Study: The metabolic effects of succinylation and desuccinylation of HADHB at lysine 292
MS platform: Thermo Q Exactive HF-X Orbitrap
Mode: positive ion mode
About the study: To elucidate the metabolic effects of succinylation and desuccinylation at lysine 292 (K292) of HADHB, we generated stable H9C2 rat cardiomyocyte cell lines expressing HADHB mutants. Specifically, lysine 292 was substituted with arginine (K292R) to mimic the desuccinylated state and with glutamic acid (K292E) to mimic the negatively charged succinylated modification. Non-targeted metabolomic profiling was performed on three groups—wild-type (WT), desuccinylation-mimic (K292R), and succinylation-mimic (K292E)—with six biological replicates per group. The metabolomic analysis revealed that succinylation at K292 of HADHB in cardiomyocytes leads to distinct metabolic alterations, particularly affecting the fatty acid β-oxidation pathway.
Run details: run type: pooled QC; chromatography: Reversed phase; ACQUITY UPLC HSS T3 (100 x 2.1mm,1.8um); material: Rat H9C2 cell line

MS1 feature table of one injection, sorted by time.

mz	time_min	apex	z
248.084	2.23	1.3e6	-
226.123	2.23	1.1e6	-
123.097	2.24	9.0e6	-
173.079	2.24	8.3e6	-
419.249	2.24	7.7e6	-
174.085	2.24	5.9e6	-
157.083	2.24	5.7e6	-
229.155	2.24	4.9e6	-
254.092	2.24	4.1e6	-
134.090	2.24	3.3e6	-
98.061	2.24	1.9e6	-
231.104	2.24	1.6e6	-
135.100	2.24	1.6e6	-
295.165	2.24	1.6e6	-
172.073	2.24	1.4e6	-
201.089	2.24	1.2e6	-
129.066	2.24	1.2e6	-
149.079	2.25	1.0e7	-
147.099	2.25	8.7e6	-
414.220	2.25	8.6e6	1
149.112	2.25	8.1e6	-
121.084	2.25	7.9e6	-
143.073	2.25	7.0e6	-
117.057	2.25	6.4e6	-
142.065	2.25	4.2e6	-
190.084	2.25	4.0e6	-
133.084	2.25	3.7e6	-
115.054	2.25	3.5e6	-
290.515	2.25	2.2e6	3
160.076	2.25	2.2e6	-
120.076	2.25	1.8e6	-
162.111	2.25	1.7e6	-
94.074	2.25	1.6e6	-
175.089	2.25	1.4e6	-
367.150	2.25	1.3e6	-
130.065	2.27	5.6e6	-
409.186	2.27	3.8e6	-
376.551	2.27	3.5e6	-
217.461	2.27	2.6e6	-
208.116	2.27	1.9e6	-
123.041	2.27	1.7e6	-
253.636	2.27	1.4e6	-
82.066	2.27	1.1e6	-
369.352	2.27	1.0e6	-
89.507	2.28	7.3e6	-
97.992	2.28	2.8e6	-
90.092	2.28	2.2e6	-
157.122	2.28	1.3e6	-
102.059	2.28	1.2e6	-
84.045	2.29	5.8e6	-
249.061	2.29	3.3e6	-
350.704	2.29	2.2e6	-
536.298	2.29	1.9e6	-
401.252	2.30	3.2e6	-
222.170	2.30	2.0e6	-
350.955	2.30	1.7e6	-
103.059	2.30	1.4e6	-
684.198	2.30	1.0e6	-
186.076	2.30	1.0e6	-
302.145	2.30	8.3e5	-
231.170	2.32	9.5e6	1
484.744	2.32	5.3e6	2
187.095	2.32	1.8e6	-
705.027	2.32	1.6e6	-
152.995	2.32	1.2e6	-
338.342	2.32	1.1e6	-
410.106	2.33	6.0e6	1
529.275	2.33	5.9e6	-
708.862	2.33	3.7e6	-
204.995	2.33	1.7e6	-
444.032	2.33	1.1e6	-
234.080	2.33	1.1e6	-
567.292	2.34	8.0e6	-
529.027	2.34	5.0e6	2
86.061	2.34	3.2e6	-
201.073	2.34	2.6e6	-
327.512	2.34	2.3e6	3
233.059	2.34	1.9e6	-
130.492	2.34	1.8e6	-
281.113	2.34	1.4e6	-
218.985	2.34	1.3e6	-
239.162	2.34	1.1e6	-
268.998	2.34	9.9e5	-
126.033	2.34	8.9e5	-
156.077	2.34	8.5e5	-
143.081	2.34	8.4e5	-
181.122	2.34	8.3e5	-
80.050	2.35	1.0e7	-
91.055	2.35	7.1e6	-
708.104	2.35	5.5e6	2
567.488	2.35	3.4e6	-
112.076	2.35	2.5e6	-
241.074	2.35	1.9e6	-
143.007	2.35	1.9e6	-
222.029	2.35	1.6e6	-
142.086	2.35	1.6e6	-
566.285	2.35	1.2e6	-
121.028	2.35	1.1e6	-
100.040	2.35	1.1e6	-
153.041	2.35	9.8e5	-
110.025	2.35	9.7e5	-
262.148	2.35	9.4e5	-
153.034	2.35	9.3e5	-
80.948	2.35	8.7e5	-
165.010	2.35	8.5e5	-
307.585	2.35	8.2e5	-
174.954	2.35	7.0e5	-
256.176	2.37	1.0e7	-
566.690	2.37	1.0e7	-
708.357	2.37	7.0e6	-
141.010	2.37	5.4e6	-
277.105	2.37	5.3e6	-
564.294	2.37	3.1e6	-
137.015	2.37	2.5e6	-
331.002	2.37	2.2e6	-
139.012	2.37	1.3e6	-
944.136	2.37	1.3e6	-
111.092	2.37	8.9e5	-
320.166	2.38	4.9e6	2
244.011	2.38	2.7e6	-
618.812	2.38	2.6e6	-
272.178	2.38	2.3e6	-
619.061	2.38	2.0e6	-
253.950	2.38	1.3e6	-
149.016	2.38	9.5e5	-
135.081	2.38	8.6e5	-
224.092	2.38	8.5e5	-
135.117	2.38	8.0e5	-
155.070	2.38	7.7e5	-
261.144	2.39	7.0e6	-
678.605	2.39	2.1e6	-
82.538	2.39	1.7e6	-
331.199	2.39	1.3e6	-
988.426	2.39	1.3e6	-
264.181	2.39	1.1e6	-
144.024	2.39	8.6e5	-
494.714	2.40	4.6e6	2
676.334	2.40	3.2e6	-
174.022	2.40	2.6e6	-
293.183	2.40	2.2e6	-
676.088	2.40	1.7e6	2
293.686	2.40	1.6e6	-
213.983	2.40	1.2e6	-
251.000	2.40	1.1e6	-
274.175	2.40	1.0e6	-
328.011	2.40	8.0e5	-
182.081	2.40	7.4e5	-
381.526	2.42	5.1e6	3
513.938	2.42	4.7e6	3
362.689	2.42	2.2e6	-
497.276	2.42	1.9e6	-
651.072	2.42	1.8e6	-
730.168	2.42	1.7e6	-
362.942	2.42	9.3e5	-
590.707	2.42	9.1e5	-
371.101	2.42	9.0e5	-
173.985	2.42	8.9e5	-
923.371	2.42	8.9e5	-
121.101	2.42	8.5e5	-
394.134	2.42	7.2e5	-
175.034	2.43	6.3e6	1
284.649	2.43	3.2e6	2
350.212	2.43	2.6e6	-
571.787	2.43	2.3e6	-
271.157	2.43	2.2e6	-
347.135	2.43	1.4e6	-
191.008	2.43	1.2e6	-
490.762	2.43	1.0e6	-
144.048	2.43	9.5e5	-
244.658	2.44	2.7e6	-
451.200	2.44	1.9e6	2
343.541	2.44	1.5e6	-
266.842	2.44	1.3e6	-
197.128	2.44	1.3e6	-
333.546	2.44	1.2e6	-
96.045	2.44	1.0e6	-
478.160	2.44	9.5e5	-
428.748	2.44	9.1e5	-
206.040	2.44	8.9e5	-
205.009	2.44	8.2e5	-
217.047	2.44	7.9e5	-
901.393	2.45	5.7e6	1
130.159	2.45	2.7e6	-
241.173	2.45	1.7e6	-
239.091	2.45	8.3e5	-
265.156	2.45	7.8e5	-
192.069	2.45	7.6e5	-
395.207	2.47	1.7e6	-
187.144	2.47	1.3e6	-
221.577	2.48	7.2e6	2
295.095	2.48	6.6e6	1
571.304	2.48	3.0e6	-
231.121	2.48	1.8e6	-
307.697	2.48	1.6e6	-
260.152	2.48	1.5e6	-
221.128	2.48	1.4e6	-
593.266	2.48	1.4e6	-
423.730	2.48	1.3e6	-
327.149	2.48	1.2e6	-
275.160	2.48	1.2e6	-
313.106	2.48	9.9e5	-
464.128	2.48	9.6e5	-
789.408	2.48	8.8e5	-
215.126	2.48	7.6e5	-
209.139	2.48	7.6e5	-
148.050	2.48	7.6e5	-
442.147	2.49	5.7e6	1
248.095	2.49	1.9e6	-
267.135	2.49	1.0e6	-
288.164	2.50	6.7e6	2
255.090	2.50	2.7e6	-
336.700	2.50	2.1e6	2
498.270	2.50	1.1e6	-
84.064	2.52	5.9e6	-
217.154	2.52	2.3e6	-
245.187	2.52	2.3e6	-
295.171	2.52	1.7e6	-
370.231	2.52	1.1e6	-
238.637	2.52	7.3e5	-
291.146	2.53	3.2e6	2
368.865	2.53	1.4e6	3
682.110	2.53	9.5e5	-
338.219	2.53	9.2e5	3
485.062	2.53	7.9e5	-
572.013	2.53	7.7e5	-
192.051	2.53	7.4e5	-
111.519	2.53	7.2e5	-
365.209	2.54	3.7e6	2
237.123	2.54	2.2e6	-
337.689	2.54	1.4e6	-
659.336	2.54	1.2e6	2
323.683	2.54	9.8e5	-
118.047	2.54	9.4e5	-
407.229	2.55	3.0e6	-
299.700	2.55	2.2e6	-
295.129	2.55	1.7e6	1
375.219	2.55	1.0e6	-
143.034	2.57	2.1e6	-
786.162	2.57	1.0e6	-
124.039	2.57	1.0e6	-
83.086	2.57	9.6e5	-
390.224	2.57	8.4e5	-
411.227	2.58	1.7e6	-
330.842	2.58	1.2e6	3
217.180	2.58	8.2e5	-
279.684	2.58	7.4e5	-
314.705	2.59	3.9e6	2
372.220	2.59	2.0e6	2
201.110	2.59	1.2e6	-
263.142	2.59	1.2e6	-
348.070	2.59	1.1e6	-
354.459	2.59	8.7e5	-
368.095	2.59	7.8e5	-
267.043	2.60	1.7e6	-
491.254	2.60	1.4e6	3
518.608	2.60	1.3e6	-
321.131	2.62	3.6e6	-
373.965	2.62	3.5e6	2
374.215	2.62	2.3e6	-
504.284	2.62	1.4e6	2
510.447	2.62	1.4e6	-
585.296	2.62	1.3e6	-
498.283	2.62	1.1e6	-
356.453	2.62	8.9e5	-
98.097	2.62	7.4e5	-
265.154	2.63	2.5e6	-
510.050	2.63	1.4e6	-
375.018	2.63	8.8e5	-
215.089	2.63	8.3e5	-
83.067	2.63	7.7e5	-
120.081	2.64	7.9e6	1
237.130	2.64	2.6e6	-
436.145	2.64	1.4e6	-
201.148	2.64	1.3e6	-
103.055	2.64	1.2e6	-
362.223	2.64	1.2e6	3
204.069	2.64	8.6e5	-
510.249	2.65	2.3e6	-
410.481	2.65	1.4e6	-
410.731	2.65	1.1e6	-
513.787	2.65	9.4e5	-
96.922	2.65	9.0e5	-
265.176	2.65	7.9e5	-
358.204	2.65	7.6e5	-
540.928	2.65	7.5e5	-
268.826	2.67	3.9e6	3
409.231	2.67	1.9e6	3
96.045	2.67	9.4e5	-
97.040	2.67	7.6e5	-
209.139	2.67	7.0e5	-
246.170	2.68	6.0e6	1
573.278	2.68	5.8e6	2
181.084	2.68	3.0e6	-
402.734	2.68	1.7e6	2
137.059	2.68	1.4e6	-
320.079	2.68	1.3e6	-
760.725	2.68	1.2e6	-
119.036	2.68	9.9e5	-
285.204	2.68	9.6e5	-
319.210	2.68	9.0e5	-
222.112	2.68	7.3e5	-
141.091	2.69	3.2e6	-
361.213	2.69	2.2e6	3
231.639	2.69	1.8e6	-
621.440	2.69	1.7e6	-
448.257	2.69	1.6e6	-
579.303	2.69	1.5e6	-
346.197	2.69	1.5e6	-
213.143	2.69	1.4e6	-
314.092	2.69	9.3e5	-
115.039	2.69	8.1e5	-
784.148	2.69	8.0e5	-
282.176	2.69	7.4e5	-
297.084	2.70	7.7e6	-
568.324	2.70	2.1e6	2
153.139	2.70	1.5e6	-
136.112	2.70	1.3e6	-
284.829	2.70	1.2e6	-
251.047	2.70	1.1e6	-
130.123	2.70	8.5e5	-
469.743	2.72	5.2e6	2
261.641	2.72	2.6e6	-
623.566	2.72	2.5e6	-
375.995	2.72	2.4e6	-
318.202	2.72	1.5e6	-
508.295	2.72	1.3e6	3
625.989	2.72	9.8e5	-
218.085	2.72	9.3e5	-
279.495	2.72	7.7e5	-
469.994	2.73	4.7e6	-
376.194	2.73	2.8e6	-
333.668	2.73	2.4e6	2
245.100	2.73	1.7e6	-
376.395	2.73	1.7e6	-
343.218	2.73	1.4e6	-
89.080	2.73	1.1e6	-
245.186	2.74	7.5e6	1
623.444	2.74	3.4e6	-
623.319	2.74	3.0e6	-
221.122	2.74	2.7e6	-
220.118	2.74	1.3e6	-
284.816	2.74	1.3e6	-
302.208	2.74	1.3e6	-
148.106	2.74	1.1e6	-
376.596	2.74	1.0e6	-
464.251	2.74	9.9e5	-
158.081	2.74	7.4e5	-
773.333	2.75	4.4e6	1
667.091	2.75	2.0e6	-
623.192	2.75	2.0e6	-
456.845	2.75	1.7e6	-
712.511	2.75	1.3e6	-
127.087	2.75	9.0e5	-
341.607	2.77	7.9e6	-
341.405	2.77	7.7e6	-
341.807	2.77	4.5e6	-
426.755	2.77	3.7e6	-
279.185	2.77	1.8e6	-
612.188	2.77	1.7e6	-
311.515	2.77	1.6e6	-
574.894	2.77	1.5e6	-
227.144	2.77	1.3e6	-
351.167	2.77	9.9e5	-
568.672	2.77	9.5e5	-
424.122	2.77	8.4e5	-
426.505	2.78	4.1e6	2
325.669	2.78	2.8e6	2
712.218	2.78	2.2e6	-
574.694	2.78	2.1e6	-
666.841	2.78	1.8e6	2
342.007	2.78	1.8e6	-
733.375	2.78	9.9e5	-
439.240	2.78	9.3e5	-
158.096	2.78	9.0e5	-
517.274	2.78	8.7e5	-
552.286	2.79	9.4e6	-
552.731	2.79	5.7e6	-
552.175	2.79	4.3e6	-
619.196	2.79	3.8e6	2
695.075	2.79	3.4e6	-
552.842	2.79	3.1e6	-
641.704	2.79	2.1e6	-
613.941	2.79	2.1e6	-
641.573	2.79	2.0e6	-
695.362	2.79	2.0e6	-
574.495	2.79	2.0e6	-
574.295	2.79	2.0e6	-
327.176	2.79	1.8e6	-
478.913	2.79	1.5e6	3
707.647	2.79	1.1e6	-
486.294	2.79	9.3e5	-
827.918	2.80	8.9e6	3
129.102	2.80	8.6e6	-
827.753	2.80	5.4e6	1
552.955	2.80	2.7e6	-
619.570	2.80	2.6e6	-
512.964	2.80	2.1e6	3
478.744	2.80	1.8e6	3
78.880	2.80	1.7e6	-
733.226	2.80	1.3e6	-
